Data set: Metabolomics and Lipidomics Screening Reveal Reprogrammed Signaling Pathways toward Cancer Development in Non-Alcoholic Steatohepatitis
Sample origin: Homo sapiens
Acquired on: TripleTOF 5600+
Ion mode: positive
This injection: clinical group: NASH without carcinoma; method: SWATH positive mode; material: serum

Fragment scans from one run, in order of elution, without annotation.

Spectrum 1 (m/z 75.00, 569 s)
peakList <- data.frame(mz_array = c(59.051, 69.046, 61.035, 60.046, 53.004, 55.054, 70.068, 65.040, 72.082, 53.036),
  intensity_array = c(100, 16, 16, 9, 9, 8, 7, 5, 5, 4))

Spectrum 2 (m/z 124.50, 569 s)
peakList <- data.frame(mz_array = c(118.085, 58.065, 70.065, 59.048, 65.038, 59.072, 73.064, 121.026, 79.053, 72.080),
  intensity_array = c(100, 67, 31, 26, 21, 19, 18, 15, 11, 11))

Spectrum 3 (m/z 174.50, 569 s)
peakList <- data.frame(mz_array = c(162.111, 149.023, 157.097, 135.044, 163.124, 171.094, 165.064, 133.065, 166.120, 170.096),
  intensity_array = c(100, 78, 56, 51, 41, 40, 36, 34, 30, 30))

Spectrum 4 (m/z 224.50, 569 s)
peakList <- data.frame(mz_array = c(73.065, 205.159, 149.024, 207.159, 131.107, 217.109, 159.067, 165.056, 173.083, 155.071),
  intensity_array = c(100, 71, 56, 56, 52, 38, 25, 24, 23, 21))

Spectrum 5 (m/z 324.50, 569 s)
peakList <- data.frame(mz_array = c(315.136, 273.124, 309.123, 307.096, 301.140, 311.146, 228.107, 255.111, 197.928, 302.119),
  intensity_array = c(100, 73, 73, 58, 43, 39, 39, 36, 27, 26))

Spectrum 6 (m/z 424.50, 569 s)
peakList <- data.frame(mz_array = c(404.039, 256.023, 149.023, 156.011, 407.112, 386.024, 406.040, 295.104, 222.057, 304.028),
  intensity_array = c(100, 82, 64, 50, 42, 26, 25, 20, 17, 16))

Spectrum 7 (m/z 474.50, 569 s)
peakList <- data.frame(mz_array = c(445.117, 341.013, 429.088, 221.082, 303.084, 446.118, 147.064, 369.120, 342.018, 295.104),
  intensity_array = c(100, 98, 58, 47, 39, 39, 33, 32, 32, 30))

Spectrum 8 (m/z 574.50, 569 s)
peakList <- data.frame(mz_array = c(569.291, 553.316, 570.302, 567.290, 571.298, 554.323, 568.284, 562.341, 563.427, 565.257),
  intensity_array = c(100, 53, 33, 21, 16, 15, 15, 14, 13, 12))

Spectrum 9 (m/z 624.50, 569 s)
peakList <- data.frame(mz_array = c(166.085, 120.079, 620.253, 619.751, 611.241, 620.756, 497.198, 313.154, 167.089, 382.173),
  intensity_array = c(100, 52, 50, 40, 24, 24, 19, 16, 14, 13))

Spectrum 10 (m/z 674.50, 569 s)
peakList <- data.frame(mz_array = c(657.706, 177.085, 651.313, 658.210, 668.699, 669.195, 660.712, 661.212, 652.721, 658.704),
  intensity_array = c(100, 69, 66, 58, 48, 45, 43, 40, 39, 38))

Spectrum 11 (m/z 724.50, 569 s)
peakList <- data.frame(mz_array = c(699.281, 699.781, 177.086, 700.283, 698.788, 324.156, 718.259, 710.276, 718.760, 721.271),
  intensity_array = c(100, 71, 58, 45, 39, 35, 34, 33, 30, 24))

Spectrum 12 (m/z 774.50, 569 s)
peakList <- data.frame(mz_array = c(770.360, 764.368, 758.229, 759.224, 760.223, 767.227, 765.362, 751.219, 768.227, 756.214),
  intensity_array = c(100, 95, 89, 86, 79, 61, 55, 52, 49, 49))

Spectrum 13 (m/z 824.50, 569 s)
peakList <- data.frame(mz_array = c(805.401, 806.420, 404.035, 385.127, 619.748, 803.370, 811.286, 809.335, 820.252, 802.294),
  intensity_array = c(100, 42, 39, 12, 11, 11, 11, 11, 11, 10))

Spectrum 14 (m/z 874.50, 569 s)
peakList <- data.frame(mz_array = c(869.335, 872.339, 441.993, 851.700, 870.326, 857.347, 861.940, 852.198, 871.990, 851.949),
  intensity_array = c(100, 79, 68, 65, 61, 60, 56, 47, 42, 41))

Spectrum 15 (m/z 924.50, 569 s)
peakList <- data.frame(mz_array = c(904.462, 909.330, 905.474, 903.423, 905.345, 909.504, 919.478, 921.784, 908.324, 902.364),
  intensity_array = c(100, 58, 57, 56, 50, 45, 43, 42, 42, 40))

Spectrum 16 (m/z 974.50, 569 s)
peakList <- data.frame(mz_array = c(954.458, 971.373, 964.449, 972.354, 955.471, 966.457, 960.071, 969.153, 965.472, 968.823),
  intensity_array = c(100, 62, 58, 58, 50, 37, 34, 33, 32, 32))

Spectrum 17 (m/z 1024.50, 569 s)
peakList <- data.frame(mz_array = c(1002.411, 1014.496, 1009.482, 1015.006, 983.179, 1013.982, 982.836, 1010.836, 1007.480, 982.509),
  intensity_array = c(100, 96, 71, 65, 60, 58, 55, 53, 52, 51))

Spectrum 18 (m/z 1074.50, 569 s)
peakList <- data.frame(mz_array = c(1055.554, 1056.555, 926.342, 1056.408, 1045.429, 1060.512, 869.322, 927.358, 740.282, 1057.533),
  intensity_array = c(100, 68, 54, 43, 41, 39, 35, 33, 29, 28))

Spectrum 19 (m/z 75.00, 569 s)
peakList <- data.frame(mz_array = c(59.049, 69.043, 61.033, 60.077, 70.063, 53.040, 60.052, 72.080, 53.004, 73.066),
  intensity_array = c(100, 21, 14, 11, 8, 8, 7, 4, 4, 3))

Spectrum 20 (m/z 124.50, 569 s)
peakList <- data.frame(mz_array = c(118.085, 58.064, 70.064, 59.070, 59.048, 65.037, 73.064, 116.070, 77.037, 121.028),
  intensity_array = c(100, 59, 31, 24, 24, 21, 14, 13, 11, 11))

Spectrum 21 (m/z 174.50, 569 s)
peakList <- data.frame(mz_array = c(162.114, 149.021, 135.044, 70.064, 159.071, 105.068, 130.071, 151.105, 110.073, 84.958),
  intensity_array = c(100, 98, 56, 53, 43, 36, 36, 34, 32, 32))

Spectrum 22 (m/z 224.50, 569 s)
peakList <- data.frame(mz_array = c(73.066, 207.161, 149.024, 205.160, 131.108, 217.110, 173.084, 91.055, 214.094, 59.049),
  intensity_array = c(100, 40, 37, 36, 33, 13, 13, 12, 11, 11))

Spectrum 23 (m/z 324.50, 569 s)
peakList <- data.frame(mz_array = c(315.133, 301.139, 255.114, 309.126, 273.123, 307.089, 311.155, 274.116, 227.119, 197.926),
  intensity_array = c(100, 68, 56, 53, 51, 47, 46, 40, 36, 33))

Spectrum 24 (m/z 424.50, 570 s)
peakList <- data.frame(mz_array = c(404.034, 256.018, 149.023, 156.012, 407.110, 221.083, 207.034, 413.257, 405.043, 223.061),
  intensity_array = c(100, 67, 53, 53, 34, 21, 17, 17, 15, 15))

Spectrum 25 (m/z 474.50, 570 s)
peakList <- data.frame(mz_array = c(341.019, 445.120, 303.086, 221.085, 429.084, 446.119, 430.096, 369.125, 342.015, 447.117),
  intensity_array = c(100, 86, 78, 61, 50, 35, 34, 33, 31, 29))

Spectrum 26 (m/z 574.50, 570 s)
peakList <- data.frame(mz_array = c(569.292, 567.291, 553.313, 571.299, 570.299, 562.354, 553.240, 555.301, 545.324, 554.323),
  intensity_array = c(100, 35, 35, 29, 26, 17, 17, 15, 13, 11))

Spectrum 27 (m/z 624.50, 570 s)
peakList <- data.frame(mz_array = c(166.085, 120.079, 619.751, 620.251, 611.240, 620.753, 497.197, 167.089, 313.154, 382.170),
  intensity_array = c(100, 50, 49, 49, 23, 23, 19, 15, 14, 11))

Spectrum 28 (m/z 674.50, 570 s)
peakList <- data.frame(mz_array = c(657.714, 658.210, 177.089, 660.713, 668.700, 650.724, 658.709, 654.756, 669.206, 661.220),
  intensity_array = c(100, 72, 67, 55, 54, 53, 52, 43, 42, 39))

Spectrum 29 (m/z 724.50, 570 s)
peakList <- data.frame(mz_array = c(699.282, 699.782, 177.086, 700.280, 718.259, 698.781, 324.154, 718.765, 721.262, 710.269),
  intensity_array = c(100, 86, 61, 55, 53, 37, 32, 30, 26, 25))

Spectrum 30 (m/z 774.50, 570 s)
peakList <- data.frame(mz_array = c(758.213, 764.361, 770.359, 759.220, 756.213, 761.233, 366.139, 753.305, 765.360, 751.267),
  intensity_array = c(100, 95, 77, 74, 73, 53, 46, 45, 43, 42))

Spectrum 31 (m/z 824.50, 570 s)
peakList <- data.frame(mz_array = c(805.400, 806.401, 404.042, 807.413, 814.478, 802.320, 619.752, 806.293, 803.299, 822.503),
  intensity_array = c(100, 51, 18, 18, 14, 12, 10, 9, 9, 9))

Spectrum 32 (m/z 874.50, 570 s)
peakList <- data.frame(mz_array = c(869.333, 870.331, 441.994, 857.339, 858.330, 853.813, 862.297, 855.553, 872.301, 851.440),
  intensity_array = c(100, 71, 65, 63, 59, 56, 54, 48, 47, 46))

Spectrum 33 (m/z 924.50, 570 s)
peakList <- data.frame(mz_array = c(904.467, 911.355, 909.318, 908.157, 906.450, 919.453, 902.354, 905.368, 908.312, 907.448),
  intensity_array = c(100, 68, 65, 65, 63, 57, 53, 51, 48, 45))

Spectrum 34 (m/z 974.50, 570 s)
peakList <- data.frame(mz_array = c(954.470, 971.375, 964.458, 969.166, 951.438, 965.454, 968.832, 972.374, 970.176, 966.601),
  intensity_array = c(100, 78, 71, 69, 56, 53, 48, 47, 47, 43))

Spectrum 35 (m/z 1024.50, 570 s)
peakList <- data.frame(mz_array = c(1009.486, 1009.821, 982.840, 1014.491, 1010.163, 1022.463, 1001.399, 983.162, 1006.500, 1009.144),
  intensity_array = c(100, 93, 80, 78, 59, 56, 56, 55, 50, 45))

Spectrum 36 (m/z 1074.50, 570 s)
peakList <- data.frame(mz_array = c(1055.547, 1056.549, 926.344, 1060.507, 1056.393, 1061.509, 1045.421, 1057.393, 869.335, 740.277),
  intensity_array = c(100, 57, 54, 44, 35, 33, 32, 31, 29, 28))

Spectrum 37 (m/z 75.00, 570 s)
peakList <- data.frame(mz_array = c(59.050, 61.033, 53.001, 60.050, 69.043, 60.079, 70.064, 65.037, 51.022, 72.080),
  intensity_array = c(100, 17, 12, 9, 9, 6, 6, 3, 3, 2))

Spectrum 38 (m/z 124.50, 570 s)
peakList <- data.frame(mz_array = c(118.085, 58.064, 70.065, 59.048, 59.071, 73.064, 65.037, 116.071, 121.028, 91.054),
  intensity_array = c(100, 54, 25, 24, 21, 18, 18, 14, 10, 9))

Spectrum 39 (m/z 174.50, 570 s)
peakList <- data.frame(mz_array = c(162.113, 149.023, 135.044, 157.093, 163.040, 70.063, 105.069, 158.097, 130.048, 115.057),
  intensity_array = c(100, 59, 58, 48, 44, 38, 37, 32, 26, 26))

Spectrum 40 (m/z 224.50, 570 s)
peakList <- data.frame(mz_array = c(73.065, 205.160, 149.025, 207.160, 217.108, 131.108, 165.054, 159.065, 59.049, 219.176),
  intensity_array = c(100, 60, 48, 45, 41, 31, 23, 21, 17, 17))

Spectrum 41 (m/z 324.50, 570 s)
peakList <- data.frame(mz_array = c(315.134, 273.125, 255.111, 307.094, 301.143, 229.115, 309.121, 310.126, 203.101, 311.149),
  intensity_array = c(100, 82, 74, 56, 55, 37, 37, 27, 27, 26))

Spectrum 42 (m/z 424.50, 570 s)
peakList <- data.frame(mz_array = c(404.038, 256.020, 149.022, 156.010, 407.115, 386.026, 405.043, 222.056, 409.184, 195.137),
  intensity_array = c(100, 76, 54, 45, 28, 24, 20, 19, 17, 17))

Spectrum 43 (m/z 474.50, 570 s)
peakList <- data.frame(mz_array = c(303.086, 341.019, 445.120, 369.119, 429.088, 147.065, 342.018, 221.083, 453.196, 207.031),
  intensity_array = c(100, 93, 92, 61, 59, 38, 33, 33, 33, 31))

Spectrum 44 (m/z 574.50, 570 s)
peakList <- data.frame(mz_array = c(569.293, 553.318, 570.297, 567.291, 555.279, 563.427, 545.322, 571.282, 554.328, 551.372),
  intensity_array = c(100, 51, 30, 27, 21, 21, 17, 16, 14, 12))

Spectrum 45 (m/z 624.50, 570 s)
peakList <- data.frame(mz_array = c(166.085, 619.751, 120.079, 620.252, 611.238, 167.088, 497.198, 620.754, 313.153, 382.171),
  intensity_array = c(100, 51, 48, 46, 27, 22, 21, 21, 17, 15))

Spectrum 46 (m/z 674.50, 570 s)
peakList <- data.frame(mz_array = c(657.707, 668.703, 660.710, 658.209, 661.216, 177.085, 651.311, 669.197, 658.709, 650.724),
  intensity_array = c(100, 65, 64, 62, 57, 50, 50, 45, 36, 33))

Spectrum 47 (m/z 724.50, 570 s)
peakList <- data.frame(mz_array = c(699.285, 699.784, 177.087, 718.263, 710.274, 718.762, 120.082, 700.290, 324.158, 710.772),
  intensity_array = c(100, 68, 53, 51, 35, 31, 30, 30, 27, 27))

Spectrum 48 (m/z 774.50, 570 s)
peakList <- data.frame(mz_array = c(764.366, 765.348, 770.349, 768.388, 759.221, 758.227, 753.321, 771.344, 754.297, 760.217),
  intensity_array = c(100, 73, 72, 39, 36, 36, 34, 33, 32, 28))

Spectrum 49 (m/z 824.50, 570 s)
peakList <- data.frame(mz_array = c(805.407, 806.410, 807.421, 802.311, 809.352, 821.054, 819.650, 804.479, 620.263, 442.000),
  intensity_array = c(100, 40, 16, 15, 13, 12, 12, 11, 11, 11))

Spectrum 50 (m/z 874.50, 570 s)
peakList <- data.frame(mz_array = c(857.363, 441.992, 869.330, 860.729, 851.445, 872.537, 851.680, 870.322, 862.314, 872.328),
  intensity_array = c(100, 81, 79, 75, 71, 68, 66, 61, 60, 58))

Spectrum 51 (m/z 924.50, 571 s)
peakList <- data.frame(mz_array = c(904.446, 909.320, 895.723, 921.985, 905.469, 902.366, 900.586, 740.299, 921.457, 404.045),
  intensity_array = c(100, 78, 73, 71, 66, 55, 48, 47, 46, 44))

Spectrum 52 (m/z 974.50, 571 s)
peakList <- data.frame(mz_array = c(971.363, 954.465, 964.452, 965.461, 966.451, 955.463, 969.169, 953.193, 950.256, 969.487),
  intensity_array = c(100, 79, 77, 66, 62, 56, 53, 52, 45, 42))

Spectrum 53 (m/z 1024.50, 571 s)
peakList <- data.frame(mz_array = c(1009.486, 1009.141, 1009.834, 1010.514, 983.509, 1010.156, 983.169, 1002.411, 1008.433, 1021.521),
  intensity_array = c(100, 80, 80, 73, 72, 67, 66, 65, 54, 53))

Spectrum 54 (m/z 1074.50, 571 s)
peakList <- data.frame(mz_array = c(1055.551, 1056.557, 926.353, 1060.501, 927.352, 1056.400, 1046.435, 740.278, 1045.415, 869.328),
  intensity_array = c(100, 81, 72, 71, 49, 49, 44, 40, 39, 36))

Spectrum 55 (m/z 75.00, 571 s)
peakList <- data.frame(mz_array = c(59.049, 69.045, 61.029, 60.049, 72.081, 60.078, 53.038, 61.040, 65.037, 55.052),
  intensity_array = c(100, 18, 10, 10, 10, 7, 6, 5, 3, 3))

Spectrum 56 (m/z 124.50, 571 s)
peakList <- data.frame(mz_array = c(118.087, 58.066, 59.072, 65.039, 70.066, 59.051, 119.093, 73.065, 121.030, 72.081),
  intensity_array = c(100, 52, 19, 16, 16, 14, 12, 11, 11, 9))

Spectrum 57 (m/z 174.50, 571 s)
peakList <- data.frame(mz_array = c(162.116, 149.025, 135.045, 163.043, 169.089, 155.112, 170.100, 103.050, 158.092, 93.070),
  intensity_array = c(100, 86, 66, 53, 42, 40, 38, 36, 35, 34))

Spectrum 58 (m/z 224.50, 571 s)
peakList <- data.frame(mz_array = c(73.065, 149.023, 207.157, 205.159, 131.105, 217.109, 220.181, 159.065, 173.081, 91.056),
  intensity_array = c(100, 44, 36, 34, 33, 28, 17, 16, 14, 13))

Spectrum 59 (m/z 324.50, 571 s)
peakList <- data.frame(mz_array = c(273.126, 315.136, 301.145, 274.114, 307.090, 319.159, 255.121, 317.111, 311.128, 309.125),
  intensity_array = c(100, 81, 79, 59, 42, 41, 38, 36, 34, 34))

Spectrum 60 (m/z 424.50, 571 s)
peakList <- data.frame(mz_array = c(404.038, 256.024, 149.023, 156.014, 406.039, 405.045, 295.105, 407.111, 386.031, 278.012),
  intensity_array = c(100, 53, 46, 37, 21, 18, 17, 17, 16, 15))
